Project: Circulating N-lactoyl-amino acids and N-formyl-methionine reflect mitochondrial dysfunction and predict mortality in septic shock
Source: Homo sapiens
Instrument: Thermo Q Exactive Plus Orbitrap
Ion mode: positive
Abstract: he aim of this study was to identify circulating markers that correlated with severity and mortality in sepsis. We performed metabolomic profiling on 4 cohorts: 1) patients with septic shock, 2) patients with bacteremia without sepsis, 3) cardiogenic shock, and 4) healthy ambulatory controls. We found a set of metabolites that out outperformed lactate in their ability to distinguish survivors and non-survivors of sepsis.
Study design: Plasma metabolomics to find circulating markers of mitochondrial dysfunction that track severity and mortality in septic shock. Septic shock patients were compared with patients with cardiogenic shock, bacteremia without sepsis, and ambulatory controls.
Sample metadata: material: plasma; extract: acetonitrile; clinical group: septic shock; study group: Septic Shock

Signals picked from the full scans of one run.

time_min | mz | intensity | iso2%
6.49 | 365.203 | 2.7e5 | -
6.49 | 164.920 | 1.5e5 | -
6.49 | 368.002 | 1.3e5 | -
6.49 | 145.097 | 1.2e5 | -
6.49 | 342.017 | 9.8e4 | -
6.49 | 501.199 | 6.3e4 | -
6.52 | 346.020 | 4.7e5 | -
6.52 | 320.035 | 2.8e5 | 9
6.52 | 124.087 | 2.1e5 | -
6.52 | 310.877 | 1.1e5 | -
6.52 | 371.223 | 9.5e4 | -
6.52 | 352.888 | 6.8e4 | -
6.54 | 204.913 | 2.9e5 | -
6.54 | 101.071 | 2.3e5 | -
6.54 | 298.101 | 2.2e5 | -
6.54 | 111.055 | 1.9e5 | -
6.54 | 70.065 | 1.1e5 | -
6.54 | 478.980 | 1.1e5 | -
6.54 | 448.783 | 8.7e4 | -
6.54 | 166.916 | 8.5e4 | -
6.54 | 72.081 | 6.9e4 | -
6.54 | 135.080 | 5.8e4 | -
6.54 | 90.091 | 5.6e4 | -
6.54 | 100.039 | 5.0e4 | -
6.54 | 481.132 | 3.9e4 | -
6.54 | 154.061 | 3.9e4 | -
6.54 | 412.816 | 3.9e4 | -
6.54 | 139.050 | 3.5e4 | -
6.54 | 98.984 | 3.2e4 | -
6.54 | 142.123 | 3.1e4 | -
6.54 | 88.022 | 3.0e4 | -
6.54 | 190.108 | 2.8e4 | -
6.56 | 84.044 | 8.7e5 | -
6.56 | 132.066 | 6.9e5 | -
6.56 | 74.097 | 6.4e5 | -
6.56 | 382.837 | 6.1e5 | -
6.56 | 189.087 | 5.9e5 | -
6.56 | 191.103 | 5.8e5 | -
6.56 | 205.118 | 4.9e5 | -
6.56 | 284.870 | 4.5e5 | -
6.56 | 75.055 | 4.0e5 | -
6.56 | 102.055 | 3.9e5 | -
6.56 | 364.171 | 3.8e5 | -
6.56 | 137.983 | 3.3e5 | -
6.56 | 317.056 | 3.3e5 | -
6.56 | 306.852 | 3.2e5 | -
6.56 | 435.017 | 3.2e5 | -
6.56 | 104.071 | 3.1e5 | -
6.56 | 183.965 | 3.0e5 | -
6.56 | 132.077 | 2.8e5 | -
6.56 | 114.066 | 2.6e5 | -
6.56 | 404.819 | 2.5e5 | -
6.56 | 144.982 | 2.5e5 | -
6.56 | 241.070 | 2.3e5 | -
6.56 | 307.113 | 2.2e5 | -
6.56 | 292.103 | 2.2e5 | -
6.56 | 93.065 | 2.1e5 | -
6.56 | 274.092 | 2.0e5 | -
6.56 | 456.998 | 2.0e5 | -
6.56 | 205.082 | 2.0e5 | -
6.56 | 413.035 | 1.9e5 | -
6.56 | 240.906 | 1.8e5 | -
6.56 | 157.061 | 1.8e5 | -
6.56 | 125.071 | 1.6e5 | -
6.56 | 217.082 | 1.6e5 | -
6.56 | 286.103 | 1.5e5 | -
6.56 | 309.129 | 1.5e5 | 31
6.56 | 337.142 | 1.4e5 | -
6.56 | 264.884 | 1.4e5 | -
6.56 | 278.862 | 1.4e5 | -
6.56 | 236.090 | 1.4e5 | -
6.56 | 391.284 | 1.4e5 | -
6.56 | 454.156 | 1.4e5 | -
6.56 | 231.098 | 1.4e5 | -
6.56 | 144.934 | 1.3e5 | -
6.56 | 106.050 | 1.2e5 | -
6.56 | 90.055 | 1.2e5 | -
6.56 | 426.801 | 1.2e5 | -
6.56 | 375.187 | 1.1e5 | -
6.56 | 171.076 | 1.0e5 | -
6.56 | 363.224 | 1.0e5 | -
6.56 | 238.092 | 1.0e5 | -
6.56 | 158.913 | 9.8e4 | -
6.56 | 656.201 | 9.7e4 | -
6.56 | 330.599 | 9.7e4 | -
6.56 | 97.040 | 9.2e4 | -
6.56 | 128.071 | 9.0e4 | -
6.56 | 192.050 | 8.5e4 | -
6.56 | 285.119 | 8.4e4 | -
6.56 | 89.035 | 8.2e4 | -
6.56 | 497.095 | 8.0e4 | -
6.56 | 214.032 | 7.3e4 | -
6.56 | 99.067 | 6.8e4 | -
6.56 | 98.071 | 6.7e4 | -
6.56 | 576.947 | 6.3e4 | -
6.56 | 126.055 | 6.3e4 | -
6.56 | 119.086 | 6.2e4 | -
6.56 | 148.074 | 6.2e4 | -
6.56 | 194.102 | 6.2e4 | -
6.56 | 192.032 | 5.9e4 | -
6.56 | 123.055 | 5.8e4 | -
6.56 | 120.011 | 5.8e4 | -
6.56 | 314.147 | 5.7e4 | -
6.56 | 199.181 | 5.5e4 | -
6.56 | 78.046 | 5.5e4 | -
6.56 | 89.071 | 5.4e4 | -
6.56 | 76.039 | 5.2e4 | -
6.56 | 126.066 | 5.1e4 | -
6.56 | 112.051 | 4.9e4 | -
6.56 | 116.107 | 4.9e4 | -
6.56 | 243.134 | 4.8e4 | -
6.56 | 137.071 | 4.8e4 | -
6.56 | 172.097 | 4.7e4 | -
6.56 | 408.180 | 4.7e4 | -
6.56 | 101.035 | 4.7e4 | -
6.56 | 250.988 | 4.6e4 | -
6.56 | 240.099 | 4.4e4 | -
6.56 | 182.116 | 4.4e4 | -
6.56 | 188.092 | 4.4e4 | -
6.56 | 204.098 | 4.2e4 | -
6.56 | 166.086 | 4.0e4 | -
6.56 | 122.096 | 3.8e4 | -
6.56 | 217.107 | 3.6e4 | -
6.56 | 319.133 | 3.5e4 | -
6.56 | 98.060 | 3.4e4 | -
6.56 | 230.140 | 3.4e4 | -
6.56 | 155.082 | 3.2e4 | -
6.56 | 225.208 | 3.0e4 | -
6.56 | 148.116 | 2.8e4 | -
6.56 | 112.076 | 2.7e4 | -
6.58 | 297.108 | 2.7e5 | -
6.58 | 407.214 | 2.1e5 | -
6.58 | 100.076 | 8.6e4 | -
6.58 | 230.116 | 8.4e4 | -
6.58 | 261.108 | 8.0e4 | -
6.58 | 346.844 | 7.9e4 | -
6.58 | 155.070 | 4.3e4 | -
6.58 | 175.108 | 3.9e4 | -
6.58 | 142.061 | 3.5e4 | -
6.60 | 246.924 | 2.1e5 | -
6.60 | 270.885 | 1.6e5 | -
6.60 | 286.140 | 1.3e5 | -
6.60 | 180.894 | 1.1e5 | -
6.60 | 388.855 | 5.6e4 | -
6.60 | 500.962 | 5.2e4 | -
6.60 | 322.826 | 4.1e4 | -
6.60 | 620.911 | 2.9e4 | -
6.62 | 122.081 | 9.7e5 | -
6.62 | 180.088 | 2.8e5 | -
6.62 | 144.928 | 2.7e5 | -
6.62 | 234.918 | 2.6e5 | -
6.62 | 100.112 | 1.8e5 | -
6.62 | 286.916 | 1.2e5 | -
6.62 | 224.095 | 6.5e4 | -
6.62 | 220.887 | 4.4e4 | -
6.62 | 117.066 | 4.3e4 | -
6.64 | 204.111 | 1.9e5 | -
6.64 | 212.043 | 1.2e5 | -
6.64 | 241.130 | 9.1e4 | -
6.64 | 130.086 | 6.3e4 | -
6.66 | 86.059 | 2.2e5 | -
6.68 | 88.039 | 7.4e5 | -
6.68 | 143.082 | 6.9e5 | -
6.68 | 349.017 | 6.2e5 | -
6.68 | 78.768 | 2.5e5 | -
6.68 | 351.013 | 2.1e5 | -
6.68 | 124.037 | 1.9e5 | -
6.68 | 127.050 | 1.3e5 | -
6.68 | 217.082 | 1.2e5 | -
6.70 | 146.044 | 4.9e5 | -
6.70 | 77.800 | 3.9e5 | -
6.70 | 176.055 | 3.2e5 | -
6.70 | 74.060 | 2.6e5 | -
6.70 | 290.385 | 2.6e5 | -
6.70 | 205.082 | 2.1e5 | -
6.70 | 70.065 | 1.7e5 | -
6.70 | 236.090 | 1.3e5 | -
6.72 | 627.128 | 7.8e5 | -
6.72 | 86.060 | 7.5e5 | -
6.72 | 175.031 | 7.2e5 | -
6.72 | 328.081 | 6.2e5 | -
6.72 | 82.759 | 4.6e5 | -
6.72 | 376.064 | 3.8e5 | -
6.72 | 429.011 | 3.8e5 | -
6.72 | 134.045 | 3.1e5 | -
6.72 | 203.103 | 2.8e5 | -
6.72 | 73.524 | 2.3e5 | -
6.72 | 101.047 | 2.1e5 | -
6.72 | 73.398 | 2.1e5 | -
6.72 | 175.071 | 1.7e5 | -
6.72 | 145.097 | 1.6e5 | -
6.72 | 75.946 | 1.4e5 | -
6.74 | 661.583 | 7.9e5 | -
6.74 | 826.101 | 6.0e5 | -
6.74 | 390.082 | 5.9e5 | -
6.74 | 339.035 | 5.8e5 | -
6.74 | 507.055 | 4.9e5 | -
6.74 | 83.060 | 3.2e5 | -
6.74 | 310.071 | 3.0e5 | -
6.74 | 676.047 | 2.9e5 | -
6.74 | 515.037 | 2.7e5 | -
6.74 | 292.759 | 2.6e5 | -
6.74 | 85.076 | 1.5e5 | -
6.76 | 307.114 | 6.0e5 | -
6.76 | 429.023 | 3.6e5 | -
6.76 | 391.077 | 2.0e5 | -
6.79 | 332.057 | 6.6e5 | -
6.79 | 84.044 | 3.8e5 | -
6.79 | 143.118 | 6.5e4 | -
6.81 | 122.081 | 4.4e5 | -
6.81 | 317.056 | 3.6e5 | -
6.81 | 337.124 | 1.2e5 | -
6.81 | 937.207 | 1.1e5 | -
6.81 | 188.092 | 7.0e4 | -
6.81 | 309.093 | 6.4e4 | -
6.83 | 959.189 | 5.9e4 | -
6.85 | 315.055 | 4.8e5 | -
6.85 | 315.139 | 1.6e5 | -
6.85 | 705.046 | 9.6e4 | -
6.85 | 523.072 | 9.4e4 | -
6.85 | 276.196 | 9.3e4 | -
6.85 | 355.113 | 8.9e4 | -
6.85 | 315.158 | 7.8e4 | -
6.85 | 152.071 | 7.5e4 | -
6.85 | 363.224 | 7.4e4 | -
6.85 | 87.046 | 5.9e4 | -
6.85 | 278.105 | 5.4e4 | -
6.85 | 130.069 | 5.0e4 | -
6.85 | 337.050 | 4.5e4 | -
6.85 | 721.106 | 4.3e4 | -
6.87 | 114.091 | 5.0e5 | -
6.87 | 451.203 | 4.8e5 | -
6.87 | 323.181 | 4.4e5 | -
6.87 | 407.214 | 3.3e5 | -
6.87 | 337.142 | 2.7e5 | -
6.87 | 393.057 | 2.7e5 | -
6.87 | 403.084 | 2.4e5 | -
6.87 | 314.889 | 1.8e5 | -
6.87 | 315.045 | 1.6e5 | -
6.87 | 329.201 | 1.6e5 | -
6.87 | 629.153 | 1.6e5 | -
6.87 | 731.730 | 1.1e5 | -
6.87 | 302.020 | 1.1e5 | -
6.87 | 408.180 | 9.9e4 | -
6.87 | 204.111 | 8.8e4 | -
6.87 | 72.081 | 8.8e4 | -
6.87 | 997.136 | 8.0e4 | -
6.87 | 226.106 | 7.5e4 | -
6.87 | 145.061 | 6.4e4 | -
6.87 | 308.116 | 6.3e4 | -
6.87 | 668.102 | 6.2e4 | -
6.87 | 228.232 | 5.4e4 | -
6.87 | 204.098 | 5.0e4 | -
6.87 | 430.025 | 5.0e4 | -
6.87 | 392.288 | 4.9e4 | -
6.87 | 981.173 | 3.7e4 | -
6.87 | 172.133 | 3.4e4 | -
6.89 | 282.058 | 7.5e5 | 8
6.89 | 473.149 | 4.4e5 | -
6.89 | 451.167 | 3.5e5 | -
6.89 | 104.071 | 3.0e5 | -
6.89 | 351.213 | 2.4e5 | -
6.89 | 375.188 | 1.1e5 | -
6.89 | 315.121 | 1.0e5 | -
6.89 | 159.113 | 9.7e4 | -
6.89 | 357.233 | 8.8e4 | -
6.89 | 104.107 | 8.3e4 | -
6.89 | 314.997 | 7.1e4 | -
6.89 | 363.036 | 6.1e4 | -
6.89 | 192.050 | 5.9e4 | -
6.89 | 677.052 | 5.8e4 | -
6.89 | 241.571 | 5.3e4 | -
6.89 | 170.081 | 4.3e4 | -
6.89 | 98.984 | 3.6e4 | -
6.89 | 294.156 | 3.0e4 | -
6.91 | 132.077 | 1.7e5 | -
6.91 | 318.130 | 6.8e4 | -
6.91 | 219.098 | 6.3e4 | -
6.91 | 263.088 | 5.1e4 | -
6.91 | 225.207 | 4.8e4 | -
6.91 | 230.140 | 4.3e4 | -
6.93 | 419.177 | 4.3e5 | -
6.93 | 342.189 | 1.9e5 | -
6.93 | 437.187 | 8.5e4 | -
6.93 | 689.082 | 7.6e4 | -
6.93 | 660.082 | 4.3e4 | -
6.93 | 639.105 | 4.2e4 | -
6.93 | 175.108 | 3.9e4 | -
6.95 | 347.017 | 3.1e5 | -
6.95 | 344.014 | 1.7e5 | -
6.95 | 350.229 | 1.6e5 | -
6.95 | 396.990 | 1.1e5 | -
6.95 | 129.102 | 1.0e5 | -
6.95 | 277.139 | 7.8e4 | -
6.95 | 698.029 | 7.0e4 | -
6.95 | 390.982 | 6.4e4 | -
6.95 | 651.134 | 6.2e4 | -
6.95 | 239.106 | 6.1e4 | -
6.95 | 223.045 | 5.6e4 | -
6.95 | 346.131 | 5.3e4 | -
6.95 | 232.140 | 5.2e4 | -
6.95 | 324.148 | 5.1e4 | -
6.95 | 765.072 | 5.0e4 | -
6.95 | 356.249 | 4.7e4 | -
6.95 | 522.202 | 4.1e4 | -
6.97 | 337.062 | 6.5e5 | -
6.97 | 375.008 | 3.6e5 | -
6.97 | 359.043 | 1.9e5 | -
6.97 | 667.099 | 1.7e5 | -
6.97 | 300.167 | 1.1e5 | -
6.97 | 256.300 | 1.0e5 | -
6.97 | 81.045 | 8.4e4 | -
6.97 | 364.142 | 6.9e4 | -
6.97 | 727.028 | 3.2e4 | -
6.97 | 375.261 | 3.0e4 | -
6.97 | 682.064 | 3.0e4 | -
6.99 | 85.040 | 2.1e5 | -
6.99 | 239.139 | 1.1e5 | -
6.99 | 472.986 | 1.1e5 | -
6.99 | 315.271 | 1.0e5 | -
6.99 | 315.039 | 6.9e4 | -
6.99 | 192.106 | 5.5e4 | -
6.99 | 494.967 | 4.1e4 | -
6.99 | 263.124 | 3.8e4 | -
6.99 | 711.063 | 2.7e4 | -
7.01 | 88.076 | 4.6e5 | -
7.01 | 241.070 | 1.8e5 | -
7.01 | 332.193 | 7.9e4 | -
7.01 | 315.263 | 4.4e4 | -
7.01 | 290.269 | 4.0e4 | -
7.01 | 288.004 | 2.9e4 | -
7.03 | 129.066 | 4.4e5 | -
7.03 | 211.069 | 5.0e4 | -
7.03 | 717.226 | 3.1e4 | -
7.03 | 348.021 | 3.1e4 | -
7.05 | 291.155 | 6.2e5 | -
7.05 | 297.175 | 2.7e5 | -
7.05 | 367.991 | 2.4e5 | -
7.05 | 331.147 | 1.4e5 | -
7.05 | 314.182 | 1.2e5 | -
7.05 | 84.081 | 1.0e5 | -
7.05 | 219.134 | 7.9e4 | -
7.05 | 324.165 | 7.5e4 | -
7.05 | 171.076 | 6.7e4 | -
7.05 | 247.140 | 5.6e4 | -
7.05 | 227.064 | 5.4e4 | -
7.05 | 189.123 | 4.0e4 | -
7.05 | 501.199 | 3.5e4 | -
7.05 | 615.032 | 3.3e4 | -
7.05 | 145.061 | 3.2e4 | -
7.07 | 177.087 | 6.4e5 | -
7.07 | 114.066 | 2.7e5 | -
7.07 | 83.060 | 1.9e5 | -
7.07 | 451.004 | 1.2e5 | -
7.07 | 571.069 | 1.1e5 | -
7.07 | 304.162 | 8.6e4 | -
7.07 | 198.037 | 7.5e4 | -
7.07 | 157.074 | 6.5e4 | -
7.07 | 593.051 | 6.2e4 | -
7.07 | 273.144 | 5.8e4 | -
7.07 | 577.086 | 4.3e4 | -
7.07 | 399.347 | 3.5e4 | -
7.07 | 446.135 | 2.8e4 | -
7.09 | 110.071 | 9.5e5 | -
7.09 | 170.092 | 6.6e5 | -
7.09 | 114.091 | 5.1e5 | -
7.09 | 84.044 | 4.7e5 | -
7.09 | 284.995 | 2.6e5 | -
7.09 | 359.124 | 1.4e5 | -
7.09 | 322.077 | 1.0e5 | -
7.09 | 306.977 | 8.8e4 | -
7.09 | 430.162 | 8.3e4 | -
7.09 | 194.103 | 6.2e4 | -
7.09 | 381.026 | 5.5e4 | -
7.09 | 151.984 | 5.2e4 | -
7.09 | 386.124 | 5.0e4 | -
7.09 | 300.969 | 4.7e4 | -
7.09 | 286.991 | 2.7e4 | -
7.11 | 128.954 | 5.8e5 | -
7.11 | 344.058 | 5.9e4 | -
7.11 | 435.040 | 3.5e4 | -
7.13 | 278.987 | 4.5e5 | -
7.13 | 193.010 | 2.3e5 | -
7.13 | 192.033 | 1.8e5 | -
7.13 | 215.016 | 1.3e5 | -
7.13 | 389.973 | 1.1e5 | -
7.13 | 146.027 | 5.3e4 | -
7.13 | 240.099 | 4.9e4 | -
7.13 | 262.081 | 4.6e4 | -
7.13 | 495.193 | 4.5e4 | -
7.13 | 238.092 | 4.3e4 | -
7.13 | 457.161 | 2.8e4 | -
7.13 | 271.090 | 2.8e4 | -
7.15 | 233.150 | 7.3e5 | -
7.15 | 257.074 | 1.6e5 | -
7.15 | 148.061 | 1.3e5 | -
7.15 | 166.086 | 9.9e4 | -
7.15 | 144.102 | 8.8e4 | -
7.15 | 290.146 | 6.2e4 | -
7.15 | 242.030 | 5.0e4 | -
